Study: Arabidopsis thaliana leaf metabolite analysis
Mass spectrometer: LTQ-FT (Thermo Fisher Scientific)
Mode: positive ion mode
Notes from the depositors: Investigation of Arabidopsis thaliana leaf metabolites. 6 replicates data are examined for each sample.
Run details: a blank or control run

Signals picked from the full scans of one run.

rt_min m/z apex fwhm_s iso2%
41.96 377.042 1.6e4 56 -
41.98 609.264 1.1e4 13 -
41.99 379.038 1.4e4 36 -
42.02 811.438 7.8e3 6 -
42.11 1105.667 1.5e4 6 -
42.16 609.264 1.1e4 17 -
42.19 540.947 2.0e4 15 -
42.19 311.001 1.5e4 22 -
42.19 343.266 1.1e4 12 -
42.19 1101.644 1.0e4 23 -
42.19 307.996 7.1e3 13 -
42.22 1104.705 9.6e3 10 -
42.26 611.287 1.2e4 7 -
42.28 309.004 1.5e4 51 -
42.33 1140.655 1.3e4 5 -
42.34 376.042 1.3e4 19 -
42.37 271.188 1.2e4 6 -
42.42 810.956 1.6e4 5 -
42.45 609.264 9.9e3 14 -
42.46 308.003 1.5e4 15 -
42.48 1120.727 1.3e4 26 -
42.60 311.001 1.6e4 41 -
42.67 236.184 1.9e4 7 -
42.72 376.042 1.6e4 11 -
42.72 540.947 1.6e4 5 -
42.74 810.387 1.2e4 7 -
42.80 379.039 1.3e4 11 -
42.83 309.004 1.4e4 24 -
42.84 1118.668 8.2e3 7 -
42.86 377.041 1.6e4 32 -
42.86 1253.531 1.3e4 8 -
42.95 308.003 1.4e4 4 -
42.96 611.288 1.2e4 10 -
42.98 378.039 9.6e3 14 -
43.01 376.042 1.4e4 10 -
43.02 379.038 1.5e4 16 -
43.04 1120.728 1.2e4 14 -
43.16 609.263 1.1e4 12 -
43.34 540.947 1.3e4 8 -
43.36 377.041 2.0e4 31 -
